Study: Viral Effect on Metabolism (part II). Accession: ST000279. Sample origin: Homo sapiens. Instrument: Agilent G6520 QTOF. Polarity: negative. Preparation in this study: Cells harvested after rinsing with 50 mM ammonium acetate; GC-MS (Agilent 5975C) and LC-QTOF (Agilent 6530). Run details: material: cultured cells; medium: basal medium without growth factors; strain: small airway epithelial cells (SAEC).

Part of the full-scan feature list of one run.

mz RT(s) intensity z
485.260 1613 1.0e3 -
661.366 1613 9.7e2 1
759.396 1613 9.1e2 -
364.238 1614 2.6e3 -
448.269 1614 2.1e3 -
1088.415 1614 1.6e3 -
1120.356 1614 1.5e3 -
232.178 1614 1.4e3 -
538.331 1614 1.3e3 -
515.283 1614 1.2e3 -
470.257 1614 1.1e3 -
564.346 1614 1.1e3 -
430.251 1614 1.1e3 -
1088.819 1614 9.7e2 -
538.956 1614 9.5e2 -
217.102 1614 9.0e2 -
480.970 1615 2.1e3 3
497.284 1615 2.0e3 1
418.253 1615 1.7e3 -
624.405 1615 1.7e3 -
625.394 1615 1.6e3 -
415.280 1615 1.4e3 -
406.247 1615 1.4e3 -
1120.470 1615 1.2e3 -
757.431 1615 1.2e3 -
444.263 1615 9.6e2 -
548.296 1615 9.3e2 -
544.964 1616 2.4e3 -
494.969 1616 2.3e3 -
487.284 1616 2.3e3 -
530.966 1616 1.6e3 -
600.378 1616 1.3e3 -
637.352 1616 1.1e3 -
279.234 1616 1.0e3 -
444.250 1616 9.5e2 -
490.305 1617 1.6e3 -
345.086 1617 1.4e3 -
255.022 1617 1.4e3 -
327.014 1617 1.3e3 -
431.273 1617 1.3e3 -
580.965 1617 1.2e3 -
617.361 1617 1.1e3 -
337.231 1617 1.0e3 -
294.893 1617 9.1e2 -
261.128 1618 1.5e3 -
511.290 1618 1.1e3 -
180.996 1618 1.1e3 -
665.339 1618 1.1e3 1
699.427 1618 9.4e2 -
196.995 1619 2.7e3 -
489.286 1619 2.4e3 -
419.275 1619 2.0e3 -
369.104 1619 1.3e3 -
437.268 1620 1.6e3 -
564.342 1620 1.3e3 -
584.332 1620 1.2e3 -
299.214 1620 1.1e3 -
168.967 1620 1.0e3 -
350.110 1620 1.0e3 -
253.219 1621 1.6e3 -
460.306 1621 1.3e3 -
406.250 1621 1.3e3 -
485.269 1621 1.2e3 -
465.284 1621 1.1e3 -
515.276 1621 1.1e3 -
401.286 1621 1.1e3 -
297.154 1622 2.8e3 -
293.177 1622 1.9e3 -
361.187 1622 1.3e3 -
635.363 1622 1.3e3 -
303.220 1622 1.2e3 -
321.199 1622 1.1e3 -
241.218 1623 1.7e3 -
263.104 1623 1.1e3 -
195.038 1623 1.1e3 -
513.280 1623 1.1e3 -
202.055 1624 2.6e3 -
414.253 1624 2.4e3 -
417.268 1624 1.6e3 -
334.144 1624 1.3e3 -
325.184 1624 1.1e3 -
220.065 1625 1.9e3 -
311.170 1625 1.4e3 -
457.290 1625 1.2e3 -
517.285 1625 1.1e3 -
278.154 1625 9.6e2 -
327.018 1626 1.4e3 -
286.102 1626 9.9e2 -
478.312 1626 9.8e2 -
345.000 1627 2.4e3 -
436.282 1627 1.3e3 -
495.281 1627 1.1e3 -
257.924 1627 1.0e3 -
351.095 1628 2.1e3 -
423.273 1628 1.5e3 -
178.984 1629 1.2e3 -
415.273 1629 1.1e3 -
470.252 1629 1.0e3 -
337.234 1629 1.0e3 -
564.346 1629 9.4e2 -
248.050 1629 9.1e2 -
383.118 1630 1.2e3 -
397.139 1630 1.1e3 -
224.166 1630 9.9e2 -
180.994 1631 1.6e3 -
195.034 1631 1.1e3 -
461.290 1632 2.7e3 -
423.277 1632 1.4e3 -
391.245 1633 1.9e3 -
289.117 1633 9.8e2 -
352.855 1633 9.3e2 -
205.054 1634 2.0e3 -
262.075 1634 1.5e3 -
306.077 1634 1.2e3 -
406.247 1634 1.1e3 -
388.132 1634 9.9e2 -
294.889 1634 9.3e2 -
538.327 1634 9.2e2 -
463.293 1635 2.0e3 -
462.281 1635 1.1e3 -
499.274 1635 1.0e3 -
129.092 1635 9.6e2 -
423.094 1635 9.5e2 -
755.457 1636 1.6e3 -
538.324 1636 1.1e3 -
286.101 1636 9.3e2 -
194.979 1637 1.1e3 -
254.023 1638 1.6e3 -
255.021 1638 1.4e3 -
347.085 1638 9.3e2 -
318.147 1639 1.4e3 -
617.361 1639 9.6e2 -
392.240 1639 9.5e2 -
563.356 1639 9.5e2 -
263.039 1640 1.7e3 -
337.230 1640 1.0e3 -
490.302 1640 9.1e2 -
345.087 1641 2.0e3 -
419.268 1641 1.2e3 -
445.283 1641 1.2e3 -
409.276 1641 1.1e3 -
248.047 1641 9.3e2 -
271.080 1642 1.7e3 -
316.063 1642 1.0e3 -
318.261 1643 1.4e3 -
255.024 1643 1.2e3 -
462.291 1643 9.4e2 -
436.279 1643 9.2e2 -
420.249 1644 1.0e3 -
157.033 1644 9.3e2 -
377.188 1645 9.2e2 -
291.102 1646 1.7e3 -
475.301 1646 1.7e3 -
350.113 1646 9.2e2 -
344.995 1647 1.8e3 -
210.923 1647 1.7e3 -
489.290 1647 1.5e3 -
365.109 1648 1.7e3 -
262.075 1648 1.6e3 -
307.011 1648 1.6e3 -
475.298 1648 1.5e3 -
286.098 1648 1.0e3 -
211.066 1648 1.0e3 -
255.022 1649 1.2e3 -
215.036 1649 1.2e3 -
173.077 1650 1.1e3 -
476.330 1651 2.1e3 -
310.902 1651 2.0e3 -
132.997 1651 1.9e3 -
276.049 1651 1.1e3 -
446.276 1652 1.1e3 -
352.035 1652 1.0e3 -
361.189 1652 9.8e2 -
463.293 1653 1.7e3 -
345.001 1654 1.9e3 -
214.916 1654 1.1e3 -
304.171 1655 1.3e3 -
462.282 1655 1.0e3 -
383.122 1655 9.6e2 -
448.266 1656 1.7e3 -
237.089 1656 9.9e2 -
326.018 1656 9.8e2 -
565.328 1657 1.1e3 -
327.015 1658 2.3e3 -
474.281 1658 9.8e2 -
490.307 1658 9.1e2 -
236.177 1660 1.0e3 -
194.982 1660 9.4e2 -
196.906 1661 1.1e3 -
344.994 1662 1.6e3 -
166.024 1662 1.4e3 -
291.104 1662 1.2e3 -
318.263 1662 1.2e3 -
268.155 1662 1.2e3 -
183.008 1664 9.3e2 -
397.138 1664 9.1e2 -
460.302 1665 9.7e2 -
263.039 1666 1.5e3 -
199.170 1667 1.2e3 -
255.021 1667 1.1e3 -
286.102 1667 1.1e3 -
235.110 1667 9.8e2 -
195.034 1668 1.5e3 -
418.256 1668 1.2e3 -
214.914 1670 1.1e3 -
706.993 1670 9.2e2 -
116.073 1671 1.1e3 -
365.236 1672 1.3e3 -
361.187 1672 9.6e2 -
199.168 1674 1.3e3 -
304.169 1674 1.3e3 -
474.289 1674 9.8e2 -
461.292 1676 1.9e3 -
191.020 1676 1.9e3 -
291.103 1676 1.5e3 -
583.343 1676 1.0e3 -
462.277 1676 9.3e2 -
476.326 1677 1.4e3 -
286.101 1678 1.2e3 -
261.059 1679 1.2e3 -
194.980 1679 1.0e3 -
195.038 1681 1.3e3 -
423.092 1681 1.0e3 -
176.927 1681 9.9e2 -
337.235 1682 1.4e3 -
460.303 1682 9.2e2 -
270.884 1682 9.1e2 -
210.924 1683 2.0e3 -
130.993 1683 1.5e3 -
345.088 1686 1.9e3 -
225.077 1686 1.5e3 -
325.184 1686 1.1e3 -
254.022 1686 1.0e3 -
261.056 1687 1.3e3 -
352.092 1687 9.7e2 -
383.119 1688 1.1e3 1
694.955 1689 1.8e3 -
195.034 1689 1.4e3 -
326.021 1689 9.9e2 -
233.924 1690 1.8e3 -
237.091 1691 1.3e3 -
419.251 1692 9.6e2 -
211.068 1692 9.5e2 -
297.028 1692 9.1e2 -
462.287 1693 9.8e2 -
194.937 1695 1.8e3 -
261.124 1695 1.1e3 -
391.246 1696 1.2e3 -
166.022 1696 9.5e2 -
307.011 1697 1.7e3 -
463.288 1697 1.2e3 -
341.030 1698 1.6e3 -
271.031 1698 1.5e3 -
255.026 1698 1.1e3 -
417.267 1698 9.9e2 -
275.105 1699 2.0e3 -
291.101 1700 1.3e3 -
476.327 1700 1.1e3 -
137.937 1701 9.6e2 -
350.110 1701 9.2e2 -
288.911 1703 1.5e3 -
356.994 1703 1.3e3 -
311.170 1704 1.3e3 -
234.048 1704 9.3e2 -
391.242 1706 1.4e3 -
347.214 1706 9.2e2 -
261.125 1708 1.1e3 -
250.979 1708 9.7e2 -
263.042 1713 2.3e3 -
271.028 1713 1.8e3 -
344.997 1713 1.6e3 -
297.151 1714 1.2e3 -
352.036 1714 9.9e2 -
145.033 1714 9.2e2 -
276.049 1716 9.6e2 -
383.124 1717 9.7e2 -
288.910 1718 1.6e3 -
402.994 1718 1.1e3 -
325.186 1718 9.9e2 -
365.251 1720 1.2e3 -
435.278 1721 1.4e3 -
365.242 1721 1.0e3 -
271.025 1722 2.0e3 -
248.050 1722 1.6e3 -
594.962 1722 1.4e3 -
254.020 1722 1.0e3 -
196.995 1723 1.7e3 -
215.034 1723 1.1e3 -
289.119 1723 9.7e2 -
404.231 1723 9.7e2 -
116.072 1725 1.3e3 -
176.930 1725 1.1e3 -
476.326 1725 9.7e2 -
194.058 1725 9.6e2 -
225.079 1726 1.5e3 -
195.036 1728 1.3e3 -
344.997 1728 1.3e3 -
268.155 1729 1.2e3 -
352.856 1729 9.4e2 -
463.292 1730 1.3e3 -
130.994 1731 1.9e3 -
361.189 1731 1.2e3 -
325.181 1731 1.1e3 -
263.042 1733 2.0e3 -
341.030 1733 1.7e3 -
194.929 1734 1.7e3 -
220.065 1735 1.4e3 -
344.997 1735 1.4e3 -
364.890 1735 9.1e2 -
307.011 1736 2.0e3 -
582.367 1736 1.2e3 -
194.984 1739 9.7e2 -
199.170 1740 1.6e3 -
463.284 1740 9.2e2 -
293.176 1741 1.2e3 -
435.279 1742 1.3e3 -
250.037 1742 1.0e3 -
330.983 1743 2.8e3 -
291.102 1743 1.5e3 -
334.143 1743 1.3e3 -
297.152 1743 9.1e2 -
591.335 1744 1.1e3 -
254.022 1744 1.0e3 -
224.165 1744 9.7e2 -
263.043 1745 2.0e3 -
262.074 1746 1.4e3 -
210.924 1747 1.6e3 -
117.000 1747 1.3e3 -
196.996 1747 1.3e3 -
263.103 1747 1.1e3 -
402.996 1747 9.4e2 -
194.933 1748 2.0e3 -
369.100 1748 9.2e2 -
473.286 1749 1.6e3 -
192.903 1749 9.8e2 -
287.094 1749 9.4e2 -
327.015 1750 2.2e3 -
210.928 1750 2.0e3 -
476.314 1750 9.2e2 -
448.264 1751 1.3e3 -
418.251 1753 1.1e3 -
344.990 1754 1.5e3 -
310.900 1755 1.6e3 -
318.148 1755 1.2e3 -
352.037 1755 1.0e3 -
257.240 1757 9.8e2 -
365.254 1764 1.2e3 -
241.217 1765 2.1e3 -
281.248 1765 2.1e3 -
261.124 1765 1.1e3 -
984.997 1765 9.4e2 -
341.029 1766 1.7e3 -
463.293 1766 9.3e2 1
271.026 1767 1.7e3 1
255.026 1767 1.5e3 -
609.355 1767 1.0e3 -
307.008 1768 1.7e3 -
195.034 1768 1.4e3 -
311.168 1768 1.1e3 -
269.041 1768 9.6e2 -
276.049 1769 1.1e3 -
286.048 1769 1.1e3 -
194.056 1770 1.1e3 -
435.283 1771 1.2e3 -
248.051 1772 1.7e3 -
194.927 1772 1.5e3 -
365.111 1773 1.4e3 -
210.926 1774 1.6e3 -
345.087 1774 1.6e3 -
271.025 1774 1.6e3 -
211.064 1775 1.4e3 -
293.176 1775 1.1e3 -
275.106 1776 2.1e3 -
268.155 1776 1.1e3 -
261.123 1776 9.2e2 -
957.971 1777 1.5e3 -
262.076 1777 1.4e3 -
347.012 1777 9.2e2 -
112.985 1778 1.0e3 -
475.300 1779 1.3e3 -
233.926 1781 1.2e3 -
286.101 1782 1.6e3 -
254.022 1782 1.1e3 -
248.047 1783 1.5e3 -
461.290 1783 1.2e3 -
291.101 1784 1.3e3 -
156.947 1786 1.7e3 -
205.056 1786 1.4e3 -
448.266 1786 1.3e3 -
271.082 1787 2.3e3 -
352.034 1787 1.0e3 -
198.957 1787 9.0e2 -
334.144 1789 1.1e3 -
261.057 1790 1.9e3 -
473.290 1790 9.8e2 -
250.031 1790 9.3e2 -
269.043 1790 9.3e2 -
194.937 1791 2.1e3 -
344.992 1791 1.6e3 -
463.289 1791 1.0e3 -
